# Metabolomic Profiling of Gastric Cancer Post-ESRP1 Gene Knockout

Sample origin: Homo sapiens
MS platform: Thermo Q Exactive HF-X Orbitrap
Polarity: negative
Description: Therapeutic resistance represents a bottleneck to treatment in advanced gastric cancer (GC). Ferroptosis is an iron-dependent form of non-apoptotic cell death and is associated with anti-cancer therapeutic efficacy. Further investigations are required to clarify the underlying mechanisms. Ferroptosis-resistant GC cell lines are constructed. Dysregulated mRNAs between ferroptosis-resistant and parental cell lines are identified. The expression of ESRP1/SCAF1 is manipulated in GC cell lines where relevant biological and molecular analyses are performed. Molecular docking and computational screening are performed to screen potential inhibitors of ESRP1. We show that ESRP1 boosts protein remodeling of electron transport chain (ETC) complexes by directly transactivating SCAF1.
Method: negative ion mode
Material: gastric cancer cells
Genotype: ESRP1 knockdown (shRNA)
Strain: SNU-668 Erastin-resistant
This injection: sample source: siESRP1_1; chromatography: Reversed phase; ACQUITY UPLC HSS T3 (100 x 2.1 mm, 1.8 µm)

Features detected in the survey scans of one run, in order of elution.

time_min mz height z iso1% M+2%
0.01 190.9278 6.8e7 1 3 1
0.01 336.8586 2.4e7 - - -
0.01 146.9378 2.2e7 1 2 -
0.01 308.8637 2.1e7 - - -
0.01 326.8297 1.5e7 1 9 29
0.01 298.8348 1.0e7 - - -
0.01 316.8009 6.5e6 - - -
0.01 123.9454 6.1e6 - - -
0.01 132.8669 5.2e6 - - -
0.01 188.9325 4.5e6 - - -
0.01 318.7978 4.1e6 - - -
0.02 482.7882 4.2e6 - - -
0.02 197.8892 3.9e6 - - -
0.03 187.8603 9.1e6 - - -
0.03 160.8412 2.5e7 1 3 98
0.03 164.8353 8.0e6 1 3 11
0.06 116.9275 3.5e7 - - -
0.06 205.8391 1.3e7 - - -
0.06 207.8362 1.2e7 - - -
0.06 209.8333 4.0e6 - - -
0.07 201.8015 4.0e6 1 4 9
0.07 197.8074 3.7e7 1 2 48
0.07 148.9488 5.4e6 - - -
0.08 91.0025 4.0e7 - - -
0.08 195.8104 2.9e7 1 2 -
0.10 91.0025 3.9e7 - - -
0.10 115.9197 5.3e6 - - -
0.10 117.9276 7.2e6 1 9 -
0.11 116.9274 5.9e7 1 0 3
0.12 91.0025 3.9e7 - - -
0.13 148.9488 5.3e6 - - -
0.14 89.0233 1.4e7 - - -
0.14 158.9777 1.0e7 - - -
0.15 91.0025 4.0e7 - - -
0.17 91.0026 4.1e7 - - -
0.20 91.0026 3.6e7 - - -
0.21 158.9777 9.2e6 - - -
0.24 96.9590 6.4e6 - - -
0.26 158.9777 8.4e6 - - -
0.27 91.0027 3.6e7 - - -
0.27 89.0233 1.5e7 1 4 4
0.29 91.0026 3.8e7 - - -
0.31 91.0026 3.7e7 - - -
0.33 89.0234 1.5e7 - - -
0.38 91.0026 4.0e7 - - -
0.39 160.9753 4.1e6 - - -
0.39 138.9200 4.2e6 1 14 72
0.40 148.9489 1.4e7 1 2 46
0.40 262.9300 6.2e6 1 23 57
0.40 158.9778 3.6e7 1 2 2
0.40 272.9589 9.5e6 1 25 29
0.40 159.9784 4.2e6 1 15 4
0.40 215.8680 4.0e6 - - -
0.41 226.9657 1.4e7 1 11 15
0.41 130.9827 4.8e6 1 13 16
0.42 362.9407 9.7e6 1 17 12
0.42 294.9533 9.7e6 1 16 15
0.42 112.9846 9.6e7 1 2 1
0.42 96.9685 2.2e7 - - -
0.42 248.9604 2.0e7 1 5 2
0.42 316.9477 1.4e7 1 6 -
0.42 180.9724 1.3e7 1 3 -
0.42 332.9218 7.0e6 1 6 7
0.42 264.9344 6.2e6 1 5 6
0.42 384.9351 5.9e6 1 7 -
0.42 400.9089 4.4e6 - - -
0.42 145.0974 3.9e6 - - -
0.43 322.9137 6.3e6 - - -
0.43 213.0853 4.7e6 1 8 -
0.43 164.9564 2.9e7 - - -
0.43 254.9264 1.0e7 1 2 -
0.43 128.9586 9.8e6 1 2 7
0.43 232.9442 7.4e6 - - -
0.43 270.9004 4.9e6 - - -
0.43 338.8875 4.2e6 - - -
0.44 96.9686 1.2e8 - - -
0.44 92.9270 1.5e7 - - -
0.44 244.8975 4.8e6 - - -
0.44 180.9304 4.3e6 - - -
0.44 102.9558 4.2e7 - - -
0.44 104.9529 1.5e7 - - -
0.44 222.0494 4.4e6 - - -
0.45 172.0221 1.1e7 - - -
0.45 118.9298 7.2e6 - - -
0.45 161.9932 5.2e6 - - -
0.45 225.0613 4.4e6 - - -
0.46 92.9270 8.0e7 - - -
0.46 154.0614 6.0e7 1 6 -
0.46 104.0343 1.9e7 - - -
0.46 108.9009 1.8e7 - - -
0.46 110.8979 1.2e7 - - -
0.46 82.9708 9.1e6 - - -
0.46 173.1037 7.2e6 1 7 -
0.46 124.0064 3.9e6 - - -
0.46 152.8828 3.8e6 - - -
0.47 132.0293 4.4e7 1 4 -
0.47 131.0453 4.0e7 1 5 -
0.47 145.0610 3.6e7 1 5 -
0.47 118.0500 1.4e7 1 7 -
0.47 161.0560 7.6e6 - - -
0.47 214.0482 4.3e6 - - -
0.47 88.0393 4.3e6 - - -
0.48 146.0450 1.3e8 1 5 1
0.48 94.9240 5.3e7 - - -
0.48 80.9738 2.3e7 - - -
0.48 168.0424 2.3e7 1 4 -
0.48 134.8937 2.0e7 - - -
0.48 215.0324 1.9e7 1 7 33
0.48 218.0351 1.5e7 1 5 35
0.48 160.8412 1.0e7 - - -
0.48 162.8383 1.0e7 - - -
0.48 242.0797 6.9e6 1 9 -
0.48 204.0040 5.9e6 - - -
0.48 136.8907 5.8e6 - - -
0.48 280.0355 5.4e6 - - -
0.48 217.0480 5.4e6 - - -
0.48 197.8074 5.4e6 - - -
0.48 170.8325 5.2e6 - - -
0.48 96.9685 1.4e8 - - -
0.48 174.0877 3.6e7 1 5 -
0.48 131.0817 3.5e7 1 7 -
0.48 195.0505 2.8e7 1 7 -
0.48 245.0431 1.5e7 1 9 27
0.48 132.9453 1.2e7 - - -
0.48 210.0646 8.0e6 - - -
0.48 377.0852 4.8e6 1 16 38
0.48 195.8103 4.7e6 - - -
0.48 187.0372 4.2e6 - - -
0.48 205.0825 3.9e6 - - -
0.49 606.0736 1.6e7 1 18 5
0.49 175.0717 6.8e6 - - -
0.49 102.0550 5.8e6 - - -
0.50 308.0986 1.3e7 1 13 -
0.50 185.0216 7.8e6 - - -
0.51 256.0592 3.0e7 1 9 34
0.52 323.0284 2.5e7 1 9 5
0.52 105.0183 5.7e6 - - -
0.52 362.0505 7.9e6 1 11 -
0.52 346.0555 4.4e6 1 7 -
0.53 279.0389 8.2e7 1 10 34
0.53 267.0734 3.5e7 1 11 1
0.53 243.0620 1.9e7 1 8 -
0.53 303.0500 6.8e6 1 10 30
0.53 112.9846 4.0e6 - - -
0.54 135.0303 4.9e7 1 5 -
0.54 111.0189 9.3e6 - - -
0.54 171.0072 5.9e6 - - -
0.54 118.0499 5.0e6 - - -
0.55 151.0253 5.4e7 1 6 -
0.55 212.8864 4.5e6 - - -
0.56 154.9274 3.5e7 - - -
0.56 170.9014 6.7e6 - - -
0.56 274.8871 4.5e6 - - -
0.56 89.0233 1.6e8 - - -
0.56 128.0343 2.4e7 1 6 -
0.56 156.9244 1.2e7 - - -
0.56 96.9590 3.9e6 - - -
0.57 78.9580 4.1e7 - - -
0.57 140.0109 4.1e6 - - -
0.58 133.0133 9.2e7 1 6 1
0.58 216.9280 1.7e7 - - -
0.58 132.9453 1.4e7 - - -
0.58 134.8937 1.0e7 - - -
0.58 115.0026 6.1e6 - - -
0.58 328.0582 4.9e6 1 13 -
0.58 134.9424 4.9e6 - - -
0.58 336.8872 4.1e6 - - -
0.58 232.9020 4.0e6 - - -
0.59 174.0400 3.7e7 1 8 -
0.59 306.0763 2.9e7 1 10 4
0.59 194.9459 1.6e7 - - -
0.59 125.0001 1.2e7 1 3 38
0.59 82.9708 7.5e6 - - -
0.59 289.0329 7.5e6 - - -
0.59 176.9352 6.7e6 - - -
0.59 87.0077 5.1e6 - - -
0.59 320.0619 3.9e6 1 14 -
0.60 275.0173 7.7e6 1 8 -
0.60 89.0233 5.9e8 - - -
0.60 187.0006 9.1e6 1 4 -
0.60 565.0466 5.1e6 1 19 8
0.61 606.0733 1.9e7 1 21 6
0.61 96.9590 1.3e7 - - -
0.62 162.8382 6.2e6 - - -
0.63 197.8073 9.0e6 1 3 48
0.63 195.8102 7.5e6 - - -
0.63 160.8411 6.8e6 - - -
0.64 89.0234 3.6e8 - - -
0.66 91.0026 3.4e7 - - -
0.68 89.0386 9.0e6 - - -
0.68 89.0200 4.0e6 - - -
0.68 89.0379 4.9e6 - - -
0.69 89.0090 4.1e6 - - -
0.72 89.0386 9.3e6 - - -
0.73 579.0259 8.1e6 1 21 7
0.73 208.9827 4.6e6 - - -
0.74 346.0553 6.3e6 1 13 -
0.75 125.0000 5.4e6 - - -
0.75 89.0233 7.0e8 1 4 1
0.75 174.0400 2.4e7 1 7 1
